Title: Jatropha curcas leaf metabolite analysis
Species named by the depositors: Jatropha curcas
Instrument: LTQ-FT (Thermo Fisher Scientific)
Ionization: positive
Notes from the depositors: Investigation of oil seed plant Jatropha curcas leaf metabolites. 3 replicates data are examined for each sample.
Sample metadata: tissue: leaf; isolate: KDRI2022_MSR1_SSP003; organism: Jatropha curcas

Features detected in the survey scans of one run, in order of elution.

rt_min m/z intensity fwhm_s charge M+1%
48.76 579.284 4.2e3 17 - -
48.83 271.188 5.0e3 12 - -
48.83 311.001 3.3e3 17 - -
48.86 380.032 1.3e4 12 - -
48.86 1126.656 3.0e3 170 - -
48.89 562.320 6.6e3 297 2 34
48.96 1007.556 3.1e3 21 1 52
48.96 374.550 3.1e3 107 - -
49.00 561.818 9.2e3 314 - -
49.00 236.184 6.9e3 34 - -
49.00 379.039 6.3e3 31 - -
49.00 608.268 3.4e3 51 - -
49.04 561.840 1.1e4 43 2 72
49.04 1123.724 1.0e4 93 1 65
49.04 561.851 3.8e3 226 2 71
49.11 1125.653 9.1e3 275 - -
49.11 1127.692 3.4e3 165 - -
49.15 843.488 3.0e3 16 - -
49.26 304.643 3.2e3 37 - -
49.26 345.204 2.9e3 15 - -
49.30 309.004 4.0e3 36 - -
49.36 271.188 4.7e3 35 - -
49.36 986.607 3.4e3 30 1 58
49.43 379.039 5.6e3 25 1 21
49.43 541.282 3.4e3 36 - -
49.47 377.042 7.9e3 10 - -
49.54 827.494 3.0e3 13 1 60
49.57 1141.660 3.1e3 149 - -
49.68 377.042 8.3e3 9 1 11
49.78 561.840 1.0e4 46 - -
49.78 377.042 8.7e3 8 - -
49.78 945.535 7.4e3 17 1 67
49.78 940.579 4.7e3 13 1 40
49.78 271.188 4.0e3 31 - -
49.88 380.032 1.1e4 19 - -
49.92 235.182 6.1e3 32 - -
49.95 644.257 5.2e3 14 - -
50.07 304.639 1.3e4 39 2 52
50.07 311.988 8.2e3 12 - -
50.07 540.592 6.4e3 11 - -
50.07 743.034 4.1e3 25 - -
50.07 311.991 3.2e3 12 - -
50.10 307.998 2.2e4 12 - -
50.10 610.276 2.2e4 41 - -
50.10 311.995 1.8e4 46 1 27
50.10 305.135 8.7e3 10 - -
50.10 405.196 7.9e3 10 2 34
50.16 203.097 9.5e3 9 3 29
50.16 608.274 6.5e3 12 - -
50.16 570.326 5.1e3 76 - -
50.20 553.262 6.4e3 26 - -
50.20 1361.267 5.7e3 31 - -
50.20 1217.559 5.5e3 27 1 84
50.20 555.308 4.3e3 26 - -
50.23 405.196 1.0e4 22 - -
50.23 305.136 8.9e3 13 - -
50.23 405.455 4.4e3 32 - -
50.23 203.090 3.0e3 13 3 37
50.38 305.136 6.9e3 7 - -
50.42 812.424 1.0e4 13 - -
50.42 203.097 8.8e3 18 - -
50.42 609.305 8.0e3 25 - -
50.42 810.338 7.5e3 45 2 81
50.42 579.271 5.1e3 71 - -
50.42 561.849 4.9e3 9 2 68
50.42 203.094 3.6e3 29 - -
50.45 609.238 5.8e3 41 1 61
50.45 626.280 5.0e3 78 - -
50.45 607.241 4.9e3 44 - -
50.45 304.630 4.8e3 44 2 47
50.45 203.091 4.6e3 24 - -
50.45 405.188 4.3e3 37 - -
50.45 405.438 3.9e3 33 - -
50.52 397.212 1.3e4 11 1 23
50.60 305.136 8.4e3 31 - -
50.60 822.396 3.7e3 13 - -
50.60 812.406 3.0e3 11 - -
50.67 203.096 5.2e3 9 - -
50.67 1101.667 4.0e3 66 - -
50.78 405.196 9.9e3 20 - -
50.78 830.394 5.0e3 33 - -
50.82 818.415 1.3e4 18 2 93
50.82 826.412 1.1e4 9 2 89
50.82 817.407 7.0e3 13 - -
50.82 553.262 6.6e3 53 - -
50.82 834.410 4.4e3 9 2 63
50.82 809.411 4.3e3 42 2 88
50.82 818.398 3.8e3 16 2 63
50.82 818.369 3.8e3 11 2 72
50.82 829.846 3.3e3 16 - -
50.86 405.449 7.4e3 13 - -
50.89 405.196 1.0e4 11 - -
50.96 308.001 9.5e3 24 - -
50.96 203.097 7.7e3 18 - -
50.96 1104.709 4.4e3 150 - -
50.96 833.402 3.8e3 27 - -
50.96 311.995 3.1e3 29 - -
51.00 305.142 9.4e3 54 - -
51.00 1361.766 3.4e3 72 - -
51.04 553.597 7.4e3 38 - -
51.04 829.373 6.4e3 9 2 67
51.04 405.698 4.2e3 40 - -
51.04 829.344 4.2e3 31 1 40
51.04 680.340 3.0e3 27 - -
51.08 405.460 1.0e4 74 - -
51.11 397.213 2.0e4 33 - -
51.11 304.634 1.8e4 93 2 57
51.11 405.209 1.2e4 76 - -
51.11 822.412 1.2e4 117 - -
51.11 305.145 7.1e3 9 - -
51.11 203.091 4.7e3 38 - -
51.11 611.278 4.7e3 73 1 17
51.11 611.262 4.7e3 181 - -
51.11 405.188 4.1e3 36 - -
51.11 1102.671 3.2e3 62 - -
51.11 305.148 3.0e3 15 - -
51.15 405.447 1.0e4 40 - -
51.15 309.998 9.5e3 60 - -
51.15 405.205 8.9e3 83 - -
51.15 609.304 8.5e3 31 - -
51.15 736.383 6.4e3 42 - -
51.15 405.455 5.8e3 47 - -
51.15 270.133 4.4e3 77 3 34
51.15 623.261 3.4e3 168 - -
51.15 203.431 3.3e3 29 - -
51.15 224.945 3.1e3 27 - -
51.19 397.201 3.6e3 59 - -
51.19 203.425 3.2e3 29 - -
51.34 821.894 7.2e3 170 - -
51.45 203.091 3.8e3 9 - -
51.49 305.136 8.0e3 14 - -
51.53 398.216 3.6e3 29 - -
51.57 822.365 3.3e3 90 - -
51.61 309.998 8.3e3 22 - -
51.61 304.630 4.2e3 29 - -
51.64 308.001 8.1e3 16 - -
51.72 203.425 3.4e3 29 - -
51.72 829.876 3.0e3 13 2 105
51.75 304.641 1.9e4 54 - -
51.75 397.212 1.9e4 11 1 26
51.75 304.634 1.8e4 33 - -
51.75 405.447 9.9e3 38 - -
51.75 405.698 4.2e3 49 - -
51.75 818.901 3.3e3 16 - -
51.75 270.144 3.0e3 31 3 34
51.79 553.263 7.0e3 36 3 98
51.79 679.842 4.2e3 34 - -
51.79 405.442 3.0e3 43 2 39
51.83 304.645 2.2e4 13 - -
51.83 829.391 1.8e4 34 2 90
51.83 203.097 1.8e4 13 3 20
51.83 405.209 1.7e4 38 2 35
51.83 631.264 1.5e4 43 1 27
51.83 308.001 1.5e4 13 1 7
51.83 405.460 1.5e4 24 - -
51.83 832.401 1.2e4 27 2 76
51.83 608.274 9.8e3 9 - -
51.83 203.095 8.9e3 9 3 41
51.83 818.917 6.9e3 62 - -
51.83 561.850 6.6e3 9 2 55
51.83 635.298 6.3e3 60 - -
51.83 801.904 6.2e3 51 2 99
51.83 680.350 5.7e3 78 - -
51.83 405.215 5.7e3 25 - -
51.83 808.409 5.0e3 60 - -
51.83 822.914 5.0e3 31 - -
51.83 405.188 4.8e3 16 - -
51.83 311.995 4.5e3 11 - -
51.83 607.257 4.3e3 49 - -
51.83 203.094 3.9e3 18 - -
51.83 448.198 3.7e3 27 - -
51.83 1140.659 3.3e3 40 - -
51.83 641.272 3.3e3 18 - -
51.83 270.311 3.2e3 11 - -
51.83 743.036 3.0e3 13 - -
51.90 203.091 4.6e3 38 - -
51.94 203.096 6.7e3 29 - -
52.01 818.399 3.6e3 15 - -
52.01 625.267 3.2e3 53 - -
52.05 1101.616 8.3e3 162 1 57
52.16 405.196 9.4e3 15 - -
52.16 405.208 9.2e3 17 - -
52.16 736.885 5.8e3 55 - -
52.16 609.239 5.7e3 22 - -
52.20 1103.706 1.5e4 174 - -
52.20 308.001 1.0e4 31 - -
52.20 821.863 5.6e3 170 - -
52.30 304.634 1.6e4 11 - -
52.30 810.338 5.8e3 20 2 97
52.30 203.090 5.6e3 24 - -
52.30 405.439 4.0e3 24 - -
52.30 833.403 3.8e3 67 - -
52.30 398.216 3.6e3 29 - -
52.30 610.240 3.2e3 17 - -
52.34 203.091 4.1e3 20 - -
52.38 607.241 4.9e3 65 1 33
52.49 305.136 1.2e4 33 - -
52.49 1124.650 8.8e3 32 - -
52.49 405.710 4.2e3 18 - -
52.49 203.096 3.9e3 18 - -
52.49 625.266 3.5e3 20 - -
52.49 224.945 3.3e3 18 - -
52.53 829.374 4.9e3 18 2 71
52.53 829.846 3.1e3 21 - -
52.60 553.262 5.0e3 48 - -
52.60 203.425 4.9e3 20 - -
52.60 1239.539 3.3e3 80 1 95
52.64 304.634 1.9e4 35 - -
52.64 397.212 1.9e4 32 - -
52.64 304.641 1.8e4 18 - -
52.64 305.143 1.4e4 72 - -
52.64 405.196 1.3e4 34 2 37
52.64 405.209 1.3e4 36 - -
52.64 405.447 1.2e4 50 - -
52.64 405.460 1.1e4 35 - -
52.64 821.392 8.5e3 38 - -
52.64 309.998 7.6e3 28 - -
52.64 821.362 7.3e3 52 - -
52.64 397.202 5.2e3 48 - -
52.64 270.133 4.3e3 32 - -
52.64 812.405 3.9e3 25 - -
52.64 203.096 3.8e3 21 - -
52.64 625.249 3.7e3 68 - -
52.64 270.300 3.6e3 92 - -
52.64 832.884 3.3e3 18 - -
52.64 780.413 3.0e3 48 - -
52.64 631.236 2.9e3 51 - -
52.64 224.945 2.9e3 21 - -
52.72 609.238 3.6e3 10 - -
52.80 305.136 7.3e3 26 - -
52.84 405.460 7.5e3 22 - -
52.88 405.196 7.7e3 10 - -
52.88 359.749 2.9e3 15 - -
52.92 405.209 9.0e3 18 - -
52.95 304.641 2.1e4 13 2 31
52.95 304.644 8.5e3 13 - -
52.95 1101.667 4.1e3 32 - -
52.95 561.847 3.9e3 18 - -
52.95 405.465 3.0e3 23 - -
53.14 810.373 2.2e4 11 2 86
53.14 609.294 1.4e4 11 - -
53.14 811.922 7.3e3 11 - -
53.14 810.942 3.4e3 20 - -
53.88 810.403 1.1e4 15 2 81
53.88 609.274 8.9e3 27 - -
53.88 810.375 7.6e3 15 2 87
53.88 821.410 5.4e3 15 2 74
54.33 810.876 6.6e3 12 - -
54.61 811.421 7.2e3 12 - -
54.61 821.910 4.1e3 15 - -
